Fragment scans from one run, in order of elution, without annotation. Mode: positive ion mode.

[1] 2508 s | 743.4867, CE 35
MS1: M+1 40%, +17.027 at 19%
mz[290.192] = 3.35, mz[299.699] = 4.90, mz[317.286] = 4.46, mz[571.322] = 100.00, mz[575.679] = 3.57, mz[589.376] = 5.67, mz[602.233] = 5.73, mz[607.253] = 14.95, mz[608.203] = 11.03, mz[615.043] = 3.19, mz[646.567] = 4.39, mz[655.881] = 22.24, mz[656.539] = 10.93, mz[657.220] = 4.35, mz[680.202] = 5.35, mz[683.938] = 14.07, mz[693.522] = 53.91, mz[694.333] = 20.91, mz[725.056] = 6.22, mz[728.688] = 8.98

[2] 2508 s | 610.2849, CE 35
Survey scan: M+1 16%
mz[174.194] = 4.03, mz[195.113] = 17.93, mz[236.231] = 9.92, mz[365.201] = 13.21, mz[366.234] = 5.01, mz[368.155] = 11.73, mz[397.202] = 96.29, mz[398.183] = 24.69, mz[436.048] = 12.92, mz[448.193] = 100.00, mz[449.214] = 23.40, mz[577.218] = 23.02, mz[578.315] = 8.62, mz[592.173] = 3.80

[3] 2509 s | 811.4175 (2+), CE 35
mz[666.095] = 24.66, mz[667.051] = 4.24, mz[680.040] = 66.11, mz[680.883] = 16.63, mz[722.316] = 6.95, mz[723.117] = 13.78, mz[727.639] = 7.46, mz[736.557] = 100.00, mz[737.408] = 26.44, mz[788.053] = 17.18, mz[788.863] = 3.66, mz[793.089] = 5.42, mz[793.843] = 4.40, mz[994.380] = 4.13, mz[995.372] = 3.65, mz[1065.324] = 8.86, mz[1066.424] = 6.79, mz[1164.432] = 16.58, mz[1165.406] = 16.81, mz[1166.497] = 3.43, mz[1221.418] = 10.49, mz[1222.462] = 9.89

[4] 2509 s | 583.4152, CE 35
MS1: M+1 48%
mz[209.248] = 3.41, mz[221.092] = 12.98, mz[235.289] = 3.27, mz[375.384] = 3.02, mz[377.371] = 3.60, mz[385.249] = 5.18, mz[399.315] = 7.12, mz[425.224] = 9.20, mz[477.367] = 5.66, mz[491.267] = 100.00, mz[547.430] = 3.70, mz[565.336] = 13.49

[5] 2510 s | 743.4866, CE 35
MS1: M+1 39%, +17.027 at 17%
mz[311.228] = 7.45, mz[317.243] = 3.38, mz[571.385] = 100.00, mz[601.770] = 3.06, mz[602.415] = 6.68, mz[607.346] = 14.37, mz[608.240] = 5.25, mz[646.725] = 4.47, mz[655.735] = 14.31, mz[656.412] = 3.58, mz[687.284] = 5.34, mz[693.567] = 15.98, mz[725.081] = 7.39

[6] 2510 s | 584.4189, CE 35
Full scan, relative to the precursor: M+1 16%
mz[195.208] = 5.05, mz[209.235] = 7.01, mz[221.204] = 21.07, mz[222.220] = 4.22, mz[235.182] = 4.73, mz[249.106] = 4.61, mz[261.196] = 4.86, mz[359.252] = 4.94, mz[364.270] = 4.77, mz[375.371] = 4.41, mz[377.321] = 8.94, mz[385.228] = 5.59, mz[399.244] = 7.32, mz[400.377] = 4.53, mz[425.275] = 19.12, mz[426.342] = 4.81, mz[477.373] = 7.26, mz[491.326] = 100.00, mz[492.270] = 49.73, mz[547.390] = 4.53, mz[565.318] = 30.10, mz[566.337] = 14.83

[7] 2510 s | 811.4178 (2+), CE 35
mz[308.202] = 4.52, mz[666.088] = 23.88, mz[680.047] = 68.70, mz[680.955] = 9.81, mz[722.574] = 16.11, mz[723.352] = 4.82, mz[727.624] = 6.08, mz[736.572] = 100.00, mz[737.446] = 16.46, mz[788.003] = 16.35, mz[788.981] = 3.74, mz[793.206] = 7.59, mz[793.838] = 3.63, mz[994.406] = 6.40, mz[995.420] = 3.24, mz[1065.427] = 8.73, mz[1066.396] = 4.83, mz[1164.459] = 17.18, mz[1165.397] = 12.94, mz[1166.487] = 4.21, mz[1221.456] = 10.41, mz[1222.459] = 7.39

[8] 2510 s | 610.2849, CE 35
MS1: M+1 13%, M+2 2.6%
mz[195.104] = 17.71, mz[223.999] = 3.31, mz[236.186] = 9.48, mz[365.164] = 9.97, mz[366.189] = 4.36, mz[368.118] = 12.39, mz[397.171] = 89.40, mz[398.203] = 26.10, mz[436.142] = 13.21, mz[448.195] = 100.00, mz[449.159] = 20.62, mz[577.245] = 23.88, mz[578.234] = 10.16, mz[592.221] = 3.28

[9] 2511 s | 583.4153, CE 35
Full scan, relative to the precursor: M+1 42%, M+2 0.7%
mz[207.266] = 4.03, mz[209.234] = 5.43, mz[221.139] = 13.29, mz[235.204] = 4.12, mz[249.244] = 3.58, mz[275.330] = 3.52, mz[375.290] = 3.55, mz[377.212] = 6.22, mz[385.243] = 6.80, mz[399.262] = 8.23, mz[425.408] = 13.56, mz[477.520] = 6.63, mz[491.356] = 100.00, mz[509.438] = 3.16, mz[565.363] = 19.80

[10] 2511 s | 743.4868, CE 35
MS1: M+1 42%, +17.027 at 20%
mz[335.378] = 3.63, mz[471.182] = 5.36, mz[571.341] = 100.00, mz[597.016] = 4.28, mz[602.334] = 6.85, mz[607.323] = 9.81, mz[608.244] = 6.77, mz[609.212] = 4.43, mz[646.797] = 4.68, mz[655.896] = 33.59, mz[684.496] = 9.33, mz[687.906] = 5.05, mz[693.543] = 15.23, mz[724.765] = 6.16, mz[725.444] = 10.06, mz[728.063] = 5.48

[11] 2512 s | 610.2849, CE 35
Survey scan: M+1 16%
mz[174.187] = 3.44, mz[195.118] = 16.54, mz[224.141] = 3.47, mz[236.213] = 8.04, mz[365.160] = 12.38, mz[366.154] = 5.44, mz[368.259] = 9.23, mz[397.198] = 96.04, mz[398.203] = 22.67, mz[434.233] = 3.34, mz[436.056] = 14.22, mz[448.210] = 100.00, mz[449.222] = 21.07, mz[577.196] = 22.20, mz[578.202] = 9.08, mz[592.290] = 3.08

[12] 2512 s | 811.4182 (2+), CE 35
mz[308.278] = 5.12, mz[665.824] = 17.41, mz[666.436] = 24.19, mz[679.812] = 46.07, mz[680.496] = 64.31, mz[722.670] = 24.85, mz[723.633] = 5.73, mz[727.767] = 6.11, mz[736.288] = 60.84, mz[736.950] = 100.00, mz[787.713] = 8.17, mz[788.479] = 13.38, mz[793.110] = 8.14, mz[794.002] = 5.22, mz[994.392] = 7.87, mz[1065.368] = 9.60, mz[1066.448] = 8.77, mz[1164.488] = 20.45, mz[1165.466] = 21.95, mz[1166.427] = 5.40, mz[1221.496] = 13.18, mz[1222.494] = 10.72

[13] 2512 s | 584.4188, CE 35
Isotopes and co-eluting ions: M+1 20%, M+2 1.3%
mz[191.078] = 4.17, mz[207.222] = 7.28, mz[209.253] = 6.29, mz[210.159] = 4.36, mz[221.181] = 23.55, mz[222.177] = 5.79, mz[235.233] = 4.58, mz[247.146] = 5.88, mz[291.305] = 4.44, mz[377.206] = 5.17, mz[378.194] = 4.16, mz[385.218] = 8.03, mz[399.262] = 5.65, mz[400.321] = 6.68, mz[425.295] = 16.20, mz[426.363] = 9.15, mz[477.238] = 4.46, mz[478.249] = 6.07, mz[491.260] = 64.45, mz[492.405] = 100.00, mz[565.310] = 22.90, mz[566.414] = 21.51

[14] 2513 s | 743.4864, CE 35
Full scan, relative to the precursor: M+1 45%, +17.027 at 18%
mz[311.370] = 13.31, mz[317.165] = 8.56, mz[335.300] = 6.41, mz[447.355] = 3.09, mz[497.523] = 4.40, mz[571.397] = 100.00, mz[589.498] = 8.38, mz[602.470] = 5.06, mz[607.272] = 16.52, mz[625.320] = 3.70, mz[646.839] = 7.86, mz[656.003] = 10.23, mz[666.328] = 3.85, mz[678.474] = 3.96, mz[684.234] = 3.22, mz[693.542] = 18.84, mz[700.047] = 3.79, mz[722.879] = 3.13, mz[725.161] = 6.65, mz[731.054] = 3.83

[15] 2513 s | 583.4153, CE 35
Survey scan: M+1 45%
mz[207.086] = 3.48, mz[209.212] = 3.26, mz[221.156] = 17.02, mz[223.157] = 3.69, mz[235.245] = 3.21, mz[247.224] = 3.85, mz[265.278] = 3.20, mz[287.266] = 3.94, mz[359.251] = 3.06, mz[364.246] = 3.13, mz[377.293] = 7.91, mz[385.415] = 5.57, mz[389.213] = 3.47, mz[399.216] = 9.20, mz[425.308] = 11.70, mz[477.341] = 6.11, mz[490.758] = 6.34, mz[491.358] = 100.00, mz[509.380] = 3.44, mz[565.413] = 18.65

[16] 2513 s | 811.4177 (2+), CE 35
mz[308.297] = 4.25, mz[666.028] = 24.87, mz[666.816] = 9.62, mz[679.731] = 38.26, mz[680.441] = 50.44, mz[722.621] = 19.84, mz[727.786] = 7.27, mz[736.534] = 100.00, mz[737.374] = 21.98, mz[788.087] = 16.42, mz[788.869] = 4.67, mz[793.099] = 5.58, mz[793.973] = 5.15, mz[994.412] = 4.62, mz[995.449] = 4.20, mz[1065.337] = 8.28, mz[1066.356] = 8.04, mz[1164.451] = 19.62, mz[1165.491] = 15.71, mz[1166.480] = 5.92, mz[1221.487] = 9.25, mz[1222.425] = 9.74

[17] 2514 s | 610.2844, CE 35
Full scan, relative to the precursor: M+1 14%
mz[174.114] = 3.35, mz[195.146] = 17.52, mz[236.116] = 8.66, mz[365.227] = 14.71, mz[366.185] = 3.96, mz[368.143] = 11.61, mz[397.224] = 95.85, mz[398.217] = 23.83, mz[434.186] = 3.72, mz[436.064] = 12.31, mz[448.198] = 100.00, mz[449.177] = 22.51, mz[577.214] = 20.97, mz[578.237] = 7.96, mz[592.239] = 3.46

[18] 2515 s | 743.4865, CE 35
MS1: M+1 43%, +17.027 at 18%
mz[471.209] = 3.70, mz[571.490] = 100.00, mz[606.586] = 4.26, mz[607.259] = 16.32, mz[608.128] = 5.99, mz[646.624] = 6.44, mz[650.080] = 5.03, mz[655.815] = 19.68, mz[657.458] = 3.57, mz[687.729] = 3.11, mz[693.651] = 27.83, mz[725.097] = 7.79, mz[729.952] = 3.68

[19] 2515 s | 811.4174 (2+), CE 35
mz[665.806] = 9.15, mz[666.506] = 14.44, mz[680.078] = 68.85, mz[680.972] = 11.33, mz[722.613] = 16.24, mz[723.395] = 3.47, mz[727.542] = 6.60, mz[736.536] = 100.00, mz[737.445] = 15.05, mz[787.777] = 6.40, mz[788.498] = 11.78, mz[793.171] = 6.99, mz[793.982] = 4.47, mz[994.356] = 4.34, mz[995.290] = 3.60, mz[1065.376] = 8.44, mz[1066.450] = 7.18, mz[1164.468] = 19.46, mz[1165.464] = 12.85, mz[1166.487] = 4.50, mz[1221.464] = 10.21, mz[1222.446] = 7.28

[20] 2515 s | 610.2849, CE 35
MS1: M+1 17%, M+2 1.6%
mz[174.105] = 3.17, mz[195.181] = 17.26, mz[236.245] = 8.91, mz[365.185] = 14.11, mz[366.170] = 6.38, mz[368.131] = 10.52, mz[397.239] = 97.22, mz[398.227] = 27.69, mz[434.220] = 3.21, mz[436.051] = 15.05, mz[448.167] = 100.00, mz[449.148] = 24.05, mz[577.170] = 22.90, mz[578.216] = 10.08, mz[592.211] = 3.38

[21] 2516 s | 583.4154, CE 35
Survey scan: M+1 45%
mz[165.081] = 3.35, mz[175.176] = 3.32, mz[189.174] = 3.35, mz[203.183] = 3.69, mz[209.253] = 4.72, mz[221.252] = 12.45, mz[233.219] = 4.05, mz[247.271] = 4.18, mz[261.176] = 4.36, mz[357.172] = 4.22, mz[359.330] = 4.71, mz[375.320] = 5.79, mz[377.258] = 9.16, mz[385.359] = 6.71, mz[389.382] = 3.40, mz[399.313] = 8.25, mz[425.402] = 11.04, mz[430.212] = 3.49, mz[476.978] = 3.88, mz[491.281] = 100.00, mz[547.335] = 4.90, mz[565.384] = 23.40

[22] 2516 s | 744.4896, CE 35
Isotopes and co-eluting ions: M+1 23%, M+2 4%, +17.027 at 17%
mz[229.026] = 3.75, mz[318.343] = 3.36, mz[448.167] = 5.62, mz[480.818] = 3.37, mz[498.478] = 6.62, mz[564.246] = 4.45, mz[572.358] = 100.00, mz[603.472] = 10.94, mz[605.248] = 4.24, mz[607.095] = 3.89, mz[609.421] = 4.75, mz[646.901] = 3.41, mz[656.016] = 8.07, mz[656.865] = 13.71, mz[684.189] = 7.65, mz[684.928] = 6.31, mz[694.382] = 3.22, mz[725.859] = 4.75, mz[728.636] = 12.04

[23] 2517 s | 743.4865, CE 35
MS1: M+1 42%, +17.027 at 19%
mz[308.301] = 4.17, mz[311.291] = 4.29, mz[335.266] = 3.15, mz[571.385] = 100.00, mz[589.351] = 4.11, mz[607.256] = 29.22, mz[608.276] = 10.41, mz[645.419] = 6.66, mz[655.686] = 14.61, mz[656.347] = 15.05, mz[666.111] = 6.48, mz[679.910] = 9.92, mz[685.081] = 4.43, mz[692.732] = 5.12, mz[693.523] = 15.21, mz[721.362] = 3.39, mz[725.255] = 6.88, mz[727.864] = 12.32

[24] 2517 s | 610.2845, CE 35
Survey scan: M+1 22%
mz[174.126] = 3.13, mz[195.102] = 19.52, mz[236.100] = 8.68, mz[365.228] = 14.40, mz[366.205] = 5.00, mz[368.138] = 12.01, mz[397.237] = 95.70, mz[398.236] = 26.29, mz[436.081] = 13.79, mz[448.132] = 100.00, mz[449.255] = 23.44, mz[577.195] = 23.82, mz[578.219] = 8.46

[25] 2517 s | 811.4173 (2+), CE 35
mz[665.777] = 23.89, mz[666.533] = 20.42, mz[680.000] = 100.00, mz[680.922] = 24.68, mz[722.631] = 28.39, mz[723.430] = 8.72, mz[728.041] = 8.44, mz[736.217] = 72.75, mz[736.842] = 94.14, mz[737.443] = 26.83, mz[788.033] = 27.34, mz[788.956] = 6.22, mz[793.157] = 14.56, mz[793.925] = 8.42, mz[994.304] = 7.01, mz[1065.404] = 16.65, mz[1066.447] = 9.81, mz[1164.505] = 27.42, mz[1165.467] = 24.01, mz[1166.526] = 5.80, mz[1221.573] = 15.42, mz[1222.538] = 13.37

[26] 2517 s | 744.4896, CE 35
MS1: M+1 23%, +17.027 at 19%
mz[335.188] = 13.55, mz[484.315] = 4.34, mz[489.850] = 3.04, mz[512.720] = 9.40, mz[536.430] = 5.75, mz[571.268] = 5.77, mz[572.320] = 100.00, mz[572.966] = 10.18, mz[603.836] = 3.81, mz[607.305] = 10.85, mz[608.169] = 10.86, mz[609.401] = 9.57, mz[656.512] = 5.39, mz[679.875] = 16.22, mz[685.320] = 17.37, mz[694.247] = 38.67, mz[696.196] = 3.53, mz[700.824] = 3.13, mz[708.437] = 4.02, mz[726.343] = 3.21, mz[727.542] = 4.87, mz[729.270] = 9.66

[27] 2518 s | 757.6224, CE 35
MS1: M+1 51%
mz[556.533] = 4.18, mz[680.324] = 3.27, mz[739.233] = 100.00

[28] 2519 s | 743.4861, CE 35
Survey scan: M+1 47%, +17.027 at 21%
mz[335.311] = 6.93, mz[511.769] = 4.18, mz[571.446] = 100.00, mz[584.997] = 3.90, mz[589.285] = 4.00, mz[607.310] = 17.57, mz[608.389] = 6.85, mz[640.765] = 5.64, mz[655.820] = 13.45, mz[656.622] = 5.17, mz[680.308] = 12.84, mz[693.605] = 39.50, mz[724.989] = 12.57

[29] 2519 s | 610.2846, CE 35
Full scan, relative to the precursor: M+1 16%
mz[174.186] = 3.98, mz[195.103] = 19.42, mz[224.240] = 4.05, mz[236.213] = 7.81, mz[365.180] = 15.41, mz[366.164] = 6.42, mz[368.217] = 10.31, mz[397.196] = 94.04, mz[398.232] = 27.83, mz[436.177] = 11.30, mz[437.175] = 3.14, mz[448.172] = 100.00, mz[449.215] = 30.00, mz[577.247] = 25.24, mz[578.265] = 10.86, mz[591.443] = 3.12

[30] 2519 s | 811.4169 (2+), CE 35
mz[308.290] = 3.81, mz[666.057] = 20.95, mz[666.870] = 4.36, mz[679.724] = 33.72, mz[680.456] = 42.48, mz[722.611] = 16.82, mz[727.585] = 7.90, mz[736.556] = 100.00, mz[737.403] = 21.41, mz[787.816] = 9.70, mz[788.466] = 12.18, mz[793.171] = 6.27, mz[793.956] = 3.92, mz[994.484] = 3.57, mz[995.427] = 3.38, mz[1065.397] = 6.67, mz[1066.426] = 5.54, mz[1164.453] = 17.68, mz[1165.451] = 13.76, mz[1166.497] = 4.02, mz[1221.464] = 9.11, mz[1222.512] = 8.76

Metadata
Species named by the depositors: Spinacia oleracea
Acquired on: LTQ-FT (Thermo Fisher Scientific)
Sample: organism: Spinacia oleracea; treatment: no film; cultivar: Nihon; tissue: leaf
Repository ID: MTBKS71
